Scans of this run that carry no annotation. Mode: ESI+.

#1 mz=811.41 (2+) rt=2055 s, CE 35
737.04 999
680.13 594
736.32 565
1165.61 227
788.17 215
666.09 172
1164.54 172
681.01 150
723.17 116
1066.49 88
1221.62 80
1065.46 80
793.28 80
789.04 71

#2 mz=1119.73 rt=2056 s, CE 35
715.82 999
966.58 589
905.36 520
778.90 354
792.59 219
922.12 166
1101.38 99
1055.65 79
962.64 72

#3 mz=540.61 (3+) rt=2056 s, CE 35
522.28 999
494.25 735
512.25 669
495.54 379
513.76 354
373.43 270
424.00 251
449.48 243
523.66 220
533.23 217
377.07 200
511.39 161

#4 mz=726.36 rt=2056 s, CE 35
609.26 999
685.53 779
708.35 510
667.37 307
324.24 288
377.23 282
595.32 240
679.60 233
383.28 218
645.43 213
410.93 194
283.31 185
267.32 176
602.67 147

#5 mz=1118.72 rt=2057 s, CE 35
1100.79 999
668.20 888
976.58 371
794.13 368
682.32 365

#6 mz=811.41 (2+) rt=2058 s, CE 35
736.73 999
680.21 536
737.37 212
788.34 196
1165.59 165
680.93 125
722.74 124
1164.58 122
666.54 100
793.31 77
727.94 70
1222.52 69
794.12 69
1065.64 62

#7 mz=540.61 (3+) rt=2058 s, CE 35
525.19 999
466.97 606
439.18 554
495.28 460
523.12 450
441.16 427
490.10 372
501.00 355
524.32 333
327.19 299
992.59 255
526.77 241
380.22 224
477.08 218

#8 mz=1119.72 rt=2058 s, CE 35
651.29 999
956.63 719
836.57 598
963.68 395
760.45 385
915.32 336
795.56 310
706.37 288
1021.83 269

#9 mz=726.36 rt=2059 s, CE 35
609.12 999
553.85 306
524.31 299
707.19 290
706.43 171
549.39 134
236.16 111
255.26 105
585.46 104
584.22 98
596.88 73
473.72 71
281.33 67
475.31 66

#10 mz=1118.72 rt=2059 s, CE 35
667.64 999
956.18 859
794.32 477
681.32 212
920.70 207
1046.32 171
902.46 126
1100.80 87
624.28 76

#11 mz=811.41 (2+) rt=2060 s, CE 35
736.61 999
680.13 476
737.47 218
788.14 184
722.78 151
1165.58 140
1164.55 137
666.09 102
793.64 89
681.09 73
1221.61 61
1065.51 60
1222.63 56
1066.54 52

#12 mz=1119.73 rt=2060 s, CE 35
956.62 999
876.47 987
1058.26 681
768.66 619
1033.59 513
1100.96 510
796.37 487
1031.69 411
893.66 218
957.33 205
948.69 180
795.57 115

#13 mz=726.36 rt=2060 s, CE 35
609.29 999
708.21 154
714.24 129
247.04 114
444.33 100
627.14 88
350.20 81
581.19 76
446.43 75
681.60 59
651.76 55
690.52 55
679.99 54
519.15 52

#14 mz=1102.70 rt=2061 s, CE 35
665.22 999
666.34 939
1084.62 471
1044.19 352
647.35 295
648.37 290
485.26 254
486.21 240
1083.69 158
892.45 156
607.26 147
891.42 104
608.33 90
893.43 88

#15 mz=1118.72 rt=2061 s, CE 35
956.41 999
793.94 318
794.60 279
353.43 111
920.24 99
681.00 96
1051.43 72
910.88 68
705.50 64
1064.40 50
681.67 31
1101.39 27

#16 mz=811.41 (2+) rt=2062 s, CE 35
736.67 999
680.53 415
679.77 178
788.19 172
737.51 162
1165.60 148
666.13 143
722.73 132
1164.54 127
793.72 80
1065.47 63
1222.57 62
789.00 60
1221.62 56

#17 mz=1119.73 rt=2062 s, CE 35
957.26 999
795.56 425
811.78 337
910.52 324
688.34 314
999.02 181
568.56 174
861.03 134
1075.57 115
705.13 97
654.56 90
1102.53 78
909.12 76
674.48 74

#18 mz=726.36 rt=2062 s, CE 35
609.34 999
707.37 622
608.28 587
685.07 490
680.42 301
477.35 293
534.27 273
708.32 194
702.68 182
404.02 169
640.46 164
655.05 158
558.43 150
461.16 147

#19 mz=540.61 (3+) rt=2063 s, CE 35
736.60 999
491.41 176
509.83 69
453.88 48
525.03 42
808.50 32
582.82 27
680.10 25
525.83 25
1221.58 23
737.44 23
1165.73 19
474.88 19
522.44 17

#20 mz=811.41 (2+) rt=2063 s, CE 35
736.73 999
680.15 543
737.49 343
788.54 214
1165.57 202
722.96 179
680.91 169
793.70 147
666.28 125
1066.61 91
728.20 80
1164.68 68
1166.67 68
666.95 62

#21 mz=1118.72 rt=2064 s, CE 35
794.35 999
956.26 815
977.90 262
998.38 226
818.71 200
785.34 167
620.56 99
666.37 77
776.33 50
902.16 46
671.37 46
494.95 36
835.30 34
1031.69 32

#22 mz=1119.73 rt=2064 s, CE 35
795.50 999
794.18 832
957.22 748
1083.22 267
903.34 217
706.69 178
776.20 156
674.63 111
1065.48 109
590.59 97
732.57 92
1075.58 75
1073.75 73
638.38 70

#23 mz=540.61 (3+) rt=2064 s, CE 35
736.34 999
491.39 343
485.68 243
1221.64 144
482.07 128
327.19 119
481.04 116
522.23 100
872.43 94
512.39 84
490.21 70
497.80 66
555.17 49
475.25 34

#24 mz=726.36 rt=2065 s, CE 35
609.37 999
707.19 841
616.28 321
707.82 281
644.47 280
444.14 253
680.11 238
608.48 235
490.09 200
685.44 174
357.24 121
726.33 119
622.35 110
607.48 109

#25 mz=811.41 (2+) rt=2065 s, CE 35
736.99 999
680.44 506
736.27 430
679.78 252
788.20 192
1165.55 171
722.69 171
1164.54 156
666.12 144
1065.42 97
793.64 81
788.98 73
801.88 71
1221.66 69

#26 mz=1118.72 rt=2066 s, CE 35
794.39 999
956.25 635
673.55 88
664.43 83
776.55 72
1082.95 60
1064.08 37
849.38 32
681.26 24
1082.11 19
1064.97 17
815.35 14
818.76 13
670.39 13

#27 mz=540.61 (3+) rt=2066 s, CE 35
513.29 999
509.97 968
404.19 823
496.04 807
736.83 744
327.12 706
409.45 660
393.28 617
505.18 469
453.37 440
455.10 367
439.36 293
259.17 263
523.25 263

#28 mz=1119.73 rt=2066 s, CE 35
957.41 999
795.38 363
1083.26 299
706.64 252
794.28 242
672.55 207
781.35 197
1100.86 175
1065.60 131
819.46 126
1119.97 122
921.61 121
840.39 103
732.35 86

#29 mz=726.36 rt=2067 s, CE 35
608.80 999
581.67 429
708.41 322
609.49 321
553.38 193
662.06 141
569.25 134
546.47 131
538.13 131
517.31 125
552.26 121
577.11 120
631.35 107
415.17 106

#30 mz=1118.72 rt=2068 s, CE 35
956.35 999
794.34 820
818.57 138
938.31 111
867.53 88
1090.55 85
1082.52 84
781.13 61
559.29 50
815.67 50
1099.58 47
1046.60 44
687.67 43
705.61 43

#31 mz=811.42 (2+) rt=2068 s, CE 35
736.63 999
680.49 364
679.84 249
737.46 220
788.14 182
1164.51 178
722.66 150
666.13 124
1165.56 115
793.20 85
1065.47 71
1222.57 61
1221.63 53
801.82 51

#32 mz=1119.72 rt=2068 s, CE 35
795.28 999
957.46 711
939.52 491
921.16 308
1047.17 305
938.67 282
805.15 268
956.03 265
876.11 249
798.23 237
953.73 199
962.80 174
1051.19 171
1023.65 163

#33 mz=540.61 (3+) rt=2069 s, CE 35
736.51 999
418.40 570
680.73 521
240.23 360
378.10 297
510.92 285
358.31 280
522.41 260
367.52 159
552.31 158
461.69 121
477.47 120
318.04 113
369.38 105

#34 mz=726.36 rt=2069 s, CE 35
609.51 999
608.18 909
608.90 725
487.37 436
545.79 432
640.69 411
515.42 390
607.44 345
685.50 325
680.38 307
709.47 293
703.18 288
418.66 275
717.87 270

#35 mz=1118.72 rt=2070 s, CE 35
956.43 999
794.47 689
920.57 270
1028.75 164
948.86 130
938.35 129
705.47 126
1082.69 119
902.06 115
1045.22 113
535.23 102
777.40 100
673.76 97
435.22 83

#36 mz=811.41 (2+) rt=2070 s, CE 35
737.04 999
736.33 732
680.52 441
679.83 317
788.14 288
1164.49 208
1165.50 206
666.13 171
722.65 170
801.69 92
793.63 92
1222.55 85
1065.42 80
789.10 75

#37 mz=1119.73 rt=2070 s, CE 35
957.30 999
795.33 296
956.15 227
794.20 194
903.33 179
921.66 177
688.94 126
1049.74 124
902.54 116
777.45 111
883.11 99
1102.56 78
706.51 77
969.39 58

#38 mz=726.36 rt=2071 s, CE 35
609.44 999
708.43 782
685.19 642
608.17 599
627.05 592
645.99 540
444.01 477
618.54 444
467.67 370
578.51 350
413.26 267
465.27 264
563.33 256
390.09 242

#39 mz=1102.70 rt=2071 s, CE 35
665.26 999
666.31 886
647.28 336
1084.56 332
485.28 229
648.34 203
486.26 195
1083.57 176
1044.51 158
892.34 127
1043.55 107
607.31 87
608.25 86
891.40 81

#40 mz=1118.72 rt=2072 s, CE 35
794.19 999
956.22 427
1100.83 308
794.86 132
1029.50 113
1033.88 110
1084.24 94
962.52 85
649.14 80
811.10 79
705.12 51
938.53 38
666.45 38
956.89 37

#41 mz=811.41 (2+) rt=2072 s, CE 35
736.73 999
680.57 446
737.48 309
788.39 208
679.87 167
1165.50 155
1164.50 101
666.20 99
722.73 80
728.13 70
793.23 69
794.06 67
1065.67 65
1222.63 64

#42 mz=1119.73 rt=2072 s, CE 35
957.31 999
501.17 238
970.99 191
648.35 171
795.47 160
779.24 159
706.53 140
1101.29 122
724.16 102
1075.57 94
750.87 92
1059.78 92
1103.70 82
764.25 68

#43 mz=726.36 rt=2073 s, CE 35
609.25 999
652.92 352
685.18 183
646.18 162
376.46 155
400.07 125
698.76 116
665.25 114
566.82 112
575.61 111
708.22 107
418.63 93
414.97 82
563.63 75

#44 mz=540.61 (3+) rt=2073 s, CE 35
522.37 999
736.46 788
494.23 635
309.95 557
482.98 538
411.46 513
405.39 484
627.29 449
341.04 366
498.72 299
808.31 282
508.62 224
525.79 218
510.48 215

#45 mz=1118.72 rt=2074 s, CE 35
956.55 999
794.43 694
920.53 391
1082.70 159
787.22 154
485.24 129
526.29 126
1074.72 116
1059.75 107
655.23 103
631.28 99
938.76 97
884.54 87
486.21 67

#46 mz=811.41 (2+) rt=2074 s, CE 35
736.78 999
680.37 637
737.65 249
788.45 199
1165.51 185
722.97 151
666.22 140
1164.58 100
1066.51 88
794.14 84
1222.56 75
793.31 69
1166.57 52
728.53 46

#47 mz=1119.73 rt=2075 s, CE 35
957.33 999
795.48 756
1061.45 530
921.46 325
1101.05 314
919.97 198
1065.01 178
1057.80 170
819.62 148
1102.04 54

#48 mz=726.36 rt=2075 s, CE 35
609.35 999
708.40 594
654.93 295
627.24 280
337.52 234
555.23 178
608.22 176
429.20 165
709.53 164
330.11 162
471.25 145
651.58 142
690.23 131
711.80 131

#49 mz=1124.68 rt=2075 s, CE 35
1066.65 999
1065.69 546
1106.77 232
1105.79 145
995.55 61
994.52 36
1096.75 36
1038.63 33
1095.67 23
1037.75 22
864.62 17
863.72 17
1067.68 15
1062.76 12

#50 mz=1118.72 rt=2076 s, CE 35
745.64 999
705.07 715
956.43 689
857.67 655
794.25 571
902.38 536
949.50 527
1082.70 440
909.51 429
486.59 267
884.75 264
605.68 245
776.60 223
329.84 213

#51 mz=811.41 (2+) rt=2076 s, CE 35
736.60 999
680.08 527
737.41 322
788.51 184
1164.55 161
666.05 149
722.66 142
1165.58 136
787.83 95
681.01 89
793.12 82
1221.60 70
1222.58 64
727.99 60

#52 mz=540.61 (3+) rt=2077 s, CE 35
736.25 999
475.51 743
519.70 484
424.08 406
812.41 397
404.58 381
291.06 333
339.34 322
522.72 312
233.30 311
499.36 241
423.17 232
453.17 227
481.57 211

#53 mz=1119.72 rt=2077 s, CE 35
957.01 999
597.65 273
795.73 200
1083.20 181
1001.19 178
1092.74 165
851.18 145
1101.75 102
1084.93 98
921.02 95
664.21 39

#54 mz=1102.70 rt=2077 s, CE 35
666.24 999
665.27 856
1084.69 501
647.32 319
648.38 287
485.28 263
1044.51 257
486.25 167
892.52 128
607.17 119
1083.67 99
1043.52 88
339.17 81
487.31 68

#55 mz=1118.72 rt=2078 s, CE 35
794.13 999
956.74 872
818.78 328
741.46 284
794.73 266
539.82 243
809.50 157
909.76 129
908.45 114
655.04 92
354.30 49

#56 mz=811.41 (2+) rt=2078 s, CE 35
736.67 999
680.15 596
737.45 305
788.25 220
666.21 168
722.74 152
1165.55 143
1164.55 141
680.91 125
1065.45 82
1221.62 74
1222.61 63
793.79 62
1066.51 56

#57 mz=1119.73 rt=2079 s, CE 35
795.38 999
919.19 731
706.67 528
576.72 397
990.39 269
823.11 264
954.47 244
981.25 186
602.52 164
780.54 108

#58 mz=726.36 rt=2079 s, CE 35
609.20 999
707.40 292
667.38 239
654.26 221
679.73 164
472.72 152
614.60 146
292.94 145
656.83 144
714.53 144
685.33 135
704.66 122
708.53 110
546.32 103

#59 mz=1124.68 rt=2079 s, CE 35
1066.64 999
1065.68 894
1106.61 265
1105.60 206
995.62 72
994.57 61
1037.76 43
1096.62 41
1095.65 35
863.52 30
1038.72 29
864.46 22
898.57 19
899.58 17

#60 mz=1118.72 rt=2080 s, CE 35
1100.45 999
856.74 869
820.40 529
705.42 400
956.71 319
500.44 279
840.96 258
673.31 243
666.60 199
794.76 139

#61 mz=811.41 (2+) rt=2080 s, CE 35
736.70 999
680.14 464
788.19 194
737.63 160
1164.52 142
666.18 134
680.99 131
1165.52 130
723.06 125
793.27 75
1065.48 57
1166.54 56
788.96 51
1222.54 50

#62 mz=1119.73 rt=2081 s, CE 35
890.52 999
647.23 942
1091.43 940
852.89 694
1013.47 639
795.27 450
1101.30 445
1075.47 387
937.96 243
768.47 231

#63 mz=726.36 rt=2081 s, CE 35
609.41 999
608.38 919
581.62 817
626.29 661
651.78 436
695.73 317
560.34 290
343.40 286
679.70 208
598.86 205
635.88 199
351.06 192
563.77 185
395.14 176

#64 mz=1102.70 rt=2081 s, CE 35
666.36 999
665.28 967
1084.71 507
648.31 397
647.19 284
1044.46 282
485.46 212
486.33 193
892.45 142
891.74 138
1043.81 127
607.22 116
971.49 115
608.31 111

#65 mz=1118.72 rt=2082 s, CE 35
956.42 999
794.42 615
441.95 588
681.41 182
722.71 160
781.53 148
1008.71 118

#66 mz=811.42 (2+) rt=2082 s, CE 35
736.72 999
680.46 383
737.52 175
1165.56 157
788.29 144
679.84 118
1164.59 115
666.17 110
722.74 98
1066.50 69
793.32 64
1222.60 63
1065.46 53
728.03 52

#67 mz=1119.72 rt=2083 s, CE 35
425.13 999
1081.12 909
722.53 899
654.87 817
794.52 759
565.19 678
860.51 609
1061.81 411
810.95 355
957.48 352
647.52 297
956.04 297
495.02 136

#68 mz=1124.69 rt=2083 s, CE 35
1066.60 999
1065.62 544
1106.64 232
1105.73 153
995.57 91
1038.72 43
1096.69 42
994.52 41
1095.57 24
1037.62 16
864.57 15
863.47 14
1062.71 12
1067.65 12

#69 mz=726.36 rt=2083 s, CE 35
609.25 999
607.96 660
708.39 478
713.54 414
651.86 377
680.52 298
367.55 260
425.25 240
703.51 215
638.19 197
711.79 178
615.38 178
581.16 150
381.23 145

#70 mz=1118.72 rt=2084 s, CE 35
608.51 999
583.16 791
814.29 763
538.40 715
779.32 682
794.30 668
661.09 573
1091.88 516
681.20 435
971.55 421
1099.89 301
369.21 269
1099.25 257
876.54 120

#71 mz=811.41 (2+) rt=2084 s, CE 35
736.69 999
680.15 480
737.49 226
1165.53 158
788.59 153
1164.51 134
722.91 132
666.16 121
681.02 105
787.93 93
1065.48 69
793.92 68
1222.64 63
1066.49 62

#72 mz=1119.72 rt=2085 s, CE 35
1091.34 999
1041.62 940
836.92 646
1061.67 596
1075.84 559
763.51 362
751.22 287
957.08 271

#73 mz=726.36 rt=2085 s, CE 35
609.44 999
685.42 496
608.41 381
562.39 243
553.30 223
708.66 197
267.00 176
703.25 164
648.37 157
686.31 151
563.26 140
384.32 134
333.02 132
711.48 127

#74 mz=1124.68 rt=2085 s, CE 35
1065.66 999
1066.64 994
1105.65 238
1106.71 234
994.59 73
995.58 67
1037.75 45
1038.69 37
1096.63 37
1095.62 35
863.40 27
864.61 21
898.56 20
1062.75 15

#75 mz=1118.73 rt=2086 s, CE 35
956.55 999
836.13 335
1091.67 182
680.89 181
1008.66 159
795.23 116
833.75 111
779.50 102
992.45 86
846.52 81
1100.45 52

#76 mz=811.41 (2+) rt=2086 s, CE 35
736.64 999
680.15 589
737.50 235
666.11 158
788.56 146
1164.52 134
1165.54 130
722.70 126
787.90 87
1065.59 80
681.03 76
793.14 68
1221.56 63
801.76 60

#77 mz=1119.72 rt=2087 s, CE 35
1091.61 999
429.36 948
1075.67 701
681.56 689
1008.64 577
957.03 497
515.28 407
877.54 366
794.60 341
611.69 340
682.63 116

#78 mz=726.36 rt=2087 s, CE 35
685.56 999
609.36 781
707.48 429
608.07 330
669.06 293
684.94 275
636.61 266
671.90 198
657.26 185
598.40 185
708.48 175
457.50 170
470.22 164
327.06 147

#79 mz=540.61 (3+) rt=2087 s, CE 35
736.58 999
491.49 136
510.03 70
525.74 45
680.22 43
404.59 38
497.44 33
405.32 22
498.39 22
737.60 21
524.69 13
627.15 13
932.53 12
392.24 12

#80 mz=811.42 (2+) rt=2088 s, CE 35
736.60 999
680.08 441
788.17 199
737.49 198
1164.57 158
722.77 151
1165.58 145
666.10 125
793.95 89
680.92 87
1065.52 73
1222.56 61
1221.58 60
789.07 57

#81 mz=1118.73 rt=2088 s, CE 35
902.55 999
955.73 981
616.30 927
956.48 747
807.00 601
680.47 523
372.43 419
1082.78 355
998.65 331
962.42 276
957.53 260
852.98 224
1060.29 151
664.78 116

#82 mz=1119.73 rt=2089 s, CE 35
937.40 999
1101.36 501
1086.92 439
973.63 379
503.45 365
1075.56 349
836.98 264
819.65 231
852.26 215
535.34 178
603.20 133
962.49 95

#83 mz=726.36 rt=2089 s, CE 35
609.32 999
685.31 619
708.00 352
608.51 338
702.81 230
550.94 185
538.32 144
579.93 127
547.05 119
710.47 114
655.27 113
531.45 110
498.94 97
458.52 97

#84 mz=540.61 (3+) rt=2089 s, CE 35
482.51 999
522.56 856
531.38 738
342.15 684
736.48 640
512.20 607
318.19 560
369.21 541
301.13 479
626.45 424
504.47 409
555.18 390
526.23 320
476.21 319

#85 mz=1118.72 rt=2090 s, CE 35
768.63 999
1100.52 797
1090.75 689
664.17 624
1014.37 467
794.34 464
956.36 422
894.53 396

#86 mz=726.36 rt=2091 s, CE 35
609.34 999
608.73 889
480.33 790
607.66 768
726.40 375
685.27 323
628.44 305
710.20 294
220.14 274
703.34 247
707.63 246
702.48 235
561.28 225
478.96 224

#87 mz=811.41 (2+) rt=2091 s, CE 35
736.64 999
680.15 470
737.49 229
788.29 168
1164.51 145
1165.61 133
680.97 112
722.68 108
666.23 107
1222.56 76
789.17 75
794.07 65
1065.40 63
793.10 52

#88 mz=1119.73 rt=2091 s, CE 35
942.06 999
1062.72 690
996.90 548
962.88 514
776.56 416
957.58 412
795.38 315
1020.80 282
613.18 218
911.23 140

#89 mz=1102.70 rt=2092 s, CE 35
665.26 999
666.32 708
1084.58 416
647.23 335
648.37 290
485.33 241
486.29 231
1044.51 181
1083.54 180
892.38 119
1043.50 104
504.25 84
607.21 74
339.17 68

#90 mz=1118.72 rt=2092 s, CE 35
794.53 999
1002.57 542
956.51 232
763.53 113
749.42 101
813.66 77

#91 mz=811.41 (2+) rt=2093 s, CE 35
736.67 999
680.19 521
737.44 252
788.25 202
1165.56 150
681.01 135
722.92 125
666.23 118
1164.61 91
1065.47 74
793.53 74
1066.50 70
789.09 68
1222.58 57
